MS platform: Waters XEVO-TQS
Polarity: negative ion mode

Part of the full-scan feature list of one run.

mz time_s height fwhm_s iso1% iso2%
154.414 992 3.6e6 24 - -
265.105 992 3.5e6 40 - -
233.480 992 3.5e6 26 - -
227.270 992 3.3e6 16 - -
256.206 992 3.2e6 37 - -
258.255 992 3.0e6 13 - -
366.955 992 2.8e6 21 - -
339.749 992 2.5e6 26 - -
142.890 992 2.5e6 16 - -
257.679 994 4.4e6 40 - -
314.462 994 4.2e6 55 - -
294.809 994 4.2e6 29 - -
114.976 994 4.0e6 24 - -
314.398 994 3.9e6 74 - -
256.270 994 3.0e6 29 - -
174.581 994 2.9e6 26 - -
336.612 994 2.8e6 21 - -
116.640 994 2.8e6 21 - -
294.105 994 2.7e6 24 - -
316.959 994 2.4e6 11 - -
173.364 997 4.2e6 21 - -
344.678 997 4.0e6 24 - -
278.805 997 3.8e6 26 - -
325.665 997 3.7e6 61 - -
117.153 997 3.6e6 40 - -
258.703 997 3.6e6 42 - -
259.151 997 3.6e6 40 - -
294.681 997 3.1e6 16 - -
234.568 1000 4.1e6 34 - -
259.087 1000 4.0e6 53 - -
264.849 1000 3.8e6 37 - -
227.398 1000 3.0e6 29 - -
233.672 1002 4.1e6 47 - -
254.478 1002 3.8e6 47 - -
277.140 1002 3.5e6 40 - -
216.514 1002 3.2e6 24 - -
242.122 1002 3.2e6 18 - -
294.745 1002 3.1e6 26 - -
150.829 1002 3.0e6 24 - -
220.804 1002 3.0e6 16 - -
278.933 1002 3.0e6 29 - -
314.334 1005 4.1e6 42 - -
140.649 1005 3.9e6 34 - -
310.301 1005 3.9e6 34 - -
276.884 1005 3.6e6 74 - -
117.217 1005 3.6e6 40 - -
217.283 1005 3.5e6 16 - -
325.729 1005 3.5e6 42 - -
184.952 1005 3.5e6 21 - -
294.873 1005 3.0e6 42 - -
197.436 1005 2.9e6 24 - -
339.813 1008 4.2e6 37 - -
198.653 1008 3.2e6 26 - -
216.578 1008 3.1e6 29 - -
233.416 1010 4.2e6 58 - -
310.365 1010 3.7e6 37 - -
326.049 1010 3.2e6 16 - -
276.628 1010 2.7e6 24 - -
336.932 1013 4.3e6 55 - -
178.486 1013 3.1e6 26 - -
233.800 1016 4.4e6 53 - -
138.024 1016 4.0e6 18 - -
234.504 1016 3.5e6 34 - -
326.177 1016 3.5e6 34 - -
114.912 1016 3.3e6 16 - -
275.284 1016 3.1e6 29 - -
217.219 1018 4.4e6 53 - -
277.012 1018 4.3e6 47 - -
141.097 1018 4.2e6 58 - -
276.820 1018 3.5e6 21 - -
169.075 1021 4.2e6 58 - -
227.270 1021 4.0e6 24 - -
275.156 1021 3.9e6 29 - -
269.330 1021 3.8e6 18 - -
184.888 1021 3.6e6 32 - -
295.193 1021 3.3e6 47 - -
199.357 1021 3.0e6 34 - -
173.364 1023 3.2e6 21 - -
256.078 1026 4.1e6 53 - -
141.225 1026 3.7e6 32 - -
339.941 1026 2.9e6 37 - -
224.901 1026 2.7e6 21 - -
278.805 1026 2.6e6 16 - -
325.921 1026 2.6e6 24 - -
257.871 1029 4.3e6 69 - -
140.969 1029 4.3e6 129 - -
141.161 1029 3.8e6 63 - -
142.698 1029 3.7e6 40 - -
185.080 1029 3.7e6 21 - -
297.370 1029 3.6e6 50 - -
115.040 1029 3.4e6 18 - -
279.061 1029 3.0e6 18 - -
275.348 1029 2.8e6 18 - -
255.886 1031 4.3e6 92 - -
117.153 1031 4.3e6 34 - -
295.129 1031 4.0e6 47 - -
367.211 1031 3.4e6 16 - -
140.905 1034 3.9e6 71 - -
264.657 1034 3.5e6 21 - -
137.704 1034 3.4e6 24 - -
336.804 1034 3.2e6 53 - -
336.740 1037 4.0e6 84 - -
169.267 1037 2.9e6 18 - -
242.186 1037 2.9e6 32 - -
212.929 1039 4.3e6 29 - -
185.208 1039 4.3e6 63 - -
311.582 1039 4.0e6 103 - -
225.029 1042 3.3e6 21 - -
288.215 1042 2.7e6 13 - -
241.546 1042 2.7e6 21 - -
310.301 1045 3.9e6 13 - -
221.252 1045 3.8e6 47 - -
257.615 1045 3.6e6 18 - -
326.113 1045 3.3e6 18 - -
140.713 1045 3.2e6 26 - -
225.093 1045 3.0e6 21 - -
326.433 1047 4.0e6 16 - -
293.465 1047 3.9e6 100 - -
95.256 1047 3.4e6 32 - -
294.809 1047 3.1e6 16 - -
117.217 1050 4.1e6 24 - -
221.316 1050 4.1e6 40 - -
115.104 1050 4.0e6 42 - -
242.122 1050 3.2e6 18 - -
294.873 1050 3.0e6 26 - -
216.578 1050 2.6e6 18 - -
336.676 1052 3.8e6 40 - -
269.394 1052 3.3e6 26 - -
309.789 1052 3.2e6 16 - -
114.656 1052 3.0e6 16 - -
185.400 1052 2.9e6 13 - -
344.934 1052 2.8e6 21 - -
240.650 1052 2.7e6 16 - -
404.788 1052 2.6e6 18 - -
241.482 1055 4.3e6 13 - -
150.701 1055 4.2e6 21 - -
155.246 1055 4.1e6 18 - -
154.542 1055 4.0e6 32 - -
185.336 1055 3.7e6 69 - -
268.754 1055 3.7e6 66 - -
268.114 1055 3.0e6 37 - -
226.822 1058 4.2e6 79 - -
239.049 1058 3.9e6 26 - -
116.512 1058 3.3e6 26 - -
76.689 1060 4.4e6 42 - -
337.124 1060 4.1e6 192 - -
115.040 1060 3.9e6 45 - -
275.348 1060 3.0e6 18 - -
258.191 1060 2.7e6 21 - -
275.284 1066 4.3e6 119 - -
281.430 1066 4.2e6 55 - -
168.691 1066 3.5e6 37 - -
118.561 1066 3.4e6 32 - -
312.222 1066 3.4e6 21 - -
326.305 1066 3.2e6 40 - -
150.829 1068 4.3e6 66 - -
138.088 1068 3.8e6 50 - -
310.045 1068 3.5e6 40 - -
284.566 1068 3.4e6 53 - -
212.929 1068 2.9e6 18 - -
220.740 1071 3.2e6 26 - -
297.434 1071 3.1e6 45 - -
137.832 1071 2.9e6 11 - -
171.444 1071 2.7e6 21 - -
151.277 1074 4.3e6 32 - -
138.024 1074 3.8e6 63 - -
326.177 1074 3.3e6 40 - -
325.729 1074 2.9e6 26 - -
276.820 1076 4.1e6 40 - -
336.932 1076 4.0e6 45 - -
185.272 1079 3.9e6 113 - -
227.462 1079 3.3e6 26 - -
284.630 1079 3.3e6 40 - -
216.771 1079 3.2e6 29 - -
141.033 1081 4.2e6 105 - -
274.580 1081 4.1e6 105 - -
310.365 1081 3.6e6 53 - -
156.591 1081 3.4e6 55 - -
137.768 1084 3.9e6 76 - -
140.777 1087 3.0e6 26 - -
114.912 1089 4.1e6 69 - -
325.665 1089 3.7e6 76 - -
212.865 1089 3.4e6 24 - -
151.085 1092 4.4e6 256 - -
314.910 1092 3.9e6 16 - -
326.241 1092 3.4e6 40 - -
235.208 1092 3.3e6 21 - -
309.789 1095 3.9e6 16 - -
220.740 1095 3.8e6 21 - -
296.666 1095 3.7e6 50 - -
280.661 1095 3.3e6 21 - -
345.062 1095 2.5e6 18 - -
114.656 1097 4.3e6 29 - -
150.701 1097 3.8e6 26 - -
255.758 1097 3.5e6 45 - -
281.494 1097 3.4e6 21 - -
294.809 1097 2.9e6 24 - -
336.996 1100 4.4e6 21 - -
268.754 1100 4.0e6 26 - -
337.252 1100 3.8e6 29 - -
